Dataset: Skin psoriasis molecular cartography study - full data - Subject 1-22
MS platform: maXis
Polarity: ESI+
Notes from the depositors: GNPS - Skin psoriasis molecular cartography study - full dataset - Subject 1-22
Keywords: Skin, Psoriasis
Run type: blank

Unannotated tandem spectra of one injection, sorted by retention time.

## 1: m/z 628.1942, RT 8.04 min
133.0874: 8
223.0634: 28
225.0475: 11
281.0524: 14
283.0271: 9
285.0126: 14
297.0904: 13
299.0648: 26
300.0642: 9
355.0672: 44
356.0703: 15
357.0705: 15
371.1012: 100
372.1025: 26
373.1034: 30
445.1187: 21
446.1194: 12
447.1116: 9

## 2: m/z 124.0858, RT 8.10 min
123.0926: 3
124.0394: 13
124.0863: 100

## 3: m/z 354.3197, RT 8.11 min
99.0655: 3
111.0614: 3
121.0717: 4
147.1191: 3
148.0858: 5
193.0796: 3
251.2646: 4
254.0676: 3
261.2234: 3
286.2601: 3
295.2901: 5
313.2905: 15
331.3045: 62
332.3048: 24
335.1746: 4
349.3157: 4
351.3354: 4
354.3196: 100

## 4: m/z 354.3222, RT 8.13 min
77.0041: 6
97.1017: 9
101.0432: 6
103.0564: 7
113.0743: 6
117.0751: 6
123.0431: 5
125.1338: 6
135.0886: 7
163.1091: 7
248.0876: 6
313.2918: 25
314.2994: 13
331.3052: 100
332.3047: 16
333.3062: 7
349.3112: 9
354.3185: 87

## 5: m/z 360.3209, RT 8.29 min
184.8845: 46
302.1464: 51
324.8008: 62
343.1830: 100

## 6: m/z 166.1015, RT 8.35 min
107.0455: 4
120.0804: 4
124.0867: 14
126.0711: 3
166.0979: 100

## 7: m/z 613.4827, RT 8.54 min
99.0434: 10
155.0977: 7
175.1539: 15
177.1736: 9
183.1038: 9
186.1289: 7
189.1655: 9
212.0397: 8
235.2060: 11
247.2082: 8
261.2260: 16
319.1195: 7
329.2508: 8
335.2593: 16
385.1802: 7
503.3701: 7
595.4732: 9
613.4844: 100

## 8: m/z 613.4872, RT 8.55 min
109.1037: 12
163.1532: 10
179.1233: 7
190.0251: 7
244.2178: 7
259.2104: 8
261.2216: 14
315.2631: 8
335.2546: 22
337.2869: 8
339.1808: 7
349.2752: 8
388.2371: 8
489.3674: 7
521.4559: 7
595.4622: 22
610.3748: 7
613.4862: 100

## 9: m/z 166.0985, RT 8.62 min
120.0858: 2
124.0881: 14
124.9357: 2
148.0843: 4
150.0722: 2
166.0992: 100

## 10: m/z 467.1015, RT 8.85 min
167.0647: 11
183.0699: 8
189.0982: 12
251.1223: 3
267.1177: 6
307.2187: 9
325.1231: 8
344.2629: 5
361.0196: 17
405.2334: 8
406.1786: 14
447.1134: 8
448.1194: 6
465.0748: 8
465.2195: 9
467.1046: 100

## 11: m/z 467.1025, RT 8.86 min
113.0617: 4
189.0179: 4
205.0870: 4
243.1171: 5
261.1243: 5
308.8898: 5
321.2054: 6
354.2683: 3
363.0375: 6
381.0308: 3
388.0559: 4
432.0869: 12
446.2911: 6
447.1077: 4
447.4084: 3
448.1098: 7
451.4213: 5
467.1015: 100

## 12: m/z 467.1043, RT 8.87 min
126.0279: 5
173.1527: 5
211.0983: 5
214.2115: 4
227.1970: 6
240.8788: 6
251.1158: 5
254.0533: 4
279.2056: 4
299.0489: 5
305.1756: 5
361.0210: 4
422.8434: 5
447.2019: 4
448.1142: 7
449.3444: 5
465.2879: 4
467.1028: 100

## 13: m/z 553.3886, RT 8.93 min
190.9002: 3
195.1804: 3
251.1218: 3
277.1594: 3
291.1243: 3
293.1745: 3
296.2874: 3
313.1812: 24
314.1794: 8
315.1822: 2
372.1089: 3
396.9949: 3
492.9774: 2
501.2497: 3
536.1155: 2
550.6315: 9
551.6353: 3
553.3939: 100

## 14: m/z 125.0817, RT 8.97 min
83.0652: 100

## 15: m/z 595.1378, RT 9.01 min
91.0568: 26
149.0456: 14
167.0552: 100
168.0570: 12
239.0962: 17
299.0623: 29
301.0593: 11
359.0321: 34
418.9979: 53
420.0023: 12
475.0037: 85
476.0033: 50
477.0106: 26
489.0500: 11
493.0143: 50
494.0099: 20
495.0168: 13
563.0767: 14

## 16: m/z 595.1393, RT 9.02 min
149.0445: 15
167.0549: 76
168.0544: 19
239.0979: 23
299.0629: 16
359.0272: 30
360.0369: 13
402.9645: 12
418.9929: 52
420.0089: 12
420.9923: 18
475.0048: 100
476.0039: 44
477.0083: 20
493.0167: 26
494.0136: 19
495.0099: 16
565.0749: 11

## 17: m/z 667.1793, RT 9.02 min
167.0566: 64
221.0845: 28
225.0478: 29
239.0963: 100
240.0988: 49
299.0600: 41
300.0575: 22
341.0173: 29
355.0784: 49
359.0333: 39
360.0320: 20
419.0040: 29
429.0979: 25
475.0020: 35
476.0030: 21
489.0670: 26
565.0635: 23
651.1492: 27

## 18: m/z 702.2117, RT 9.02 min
99.0804: 57
152.1252: 35
167.0585: 64
225.0527: 56
239.0939: 28
299.0642: 100
359.0338: 64
384.9546: 50
400.9776: 31
419.0051: 30
475.0001: 99
475.9981: 72
494.0249: 29
563.0701: 39
595.1344: 37
596.1434: 58
597.1425: 74
651.1413: 82

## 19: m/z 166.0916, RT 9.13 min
84.0435: 14
124.0860: 100
125.0684: 25
148.0837: 14

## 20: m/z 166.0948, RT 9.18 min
124.0905: 18
125.0896: 5
166.0974: 100

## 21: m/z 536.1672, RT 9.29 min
167.0547: 8
265.0201: 9
281.0498: 14
299.0638: 100
300.0624: 26
301.0562: 19
326.9645: 11
344.9805: 24
345.9774: 8
359.0334: 10
360.0301: 9
415.0392: 24
503.1036: 40
504.1129: 11
505.1029: 15
519.1429: 37
520.1399: 21
536.1664: 61

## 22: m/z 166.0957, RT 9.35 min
83.0606: 4
124.0854: 4
125.0677: 3
166.0977: 100

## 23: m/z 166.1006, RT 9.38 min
124.0890: 17
125.0758: 4
166.1003: 100

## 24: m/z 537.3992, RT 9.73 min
190.0207: 3
209.0847: 2
234.0101: 3
282.2814: 2
283.2724: 2
303.1604: 2
317.1707: 2
326.8217: 2
333.2104: 2
383.7934: 3
444.8147: 3
466.9505: 2
471.7791: 3
477.2525: 2
490.8195: 3
497.2843: 3
535.3380: 3
537.3984: 100
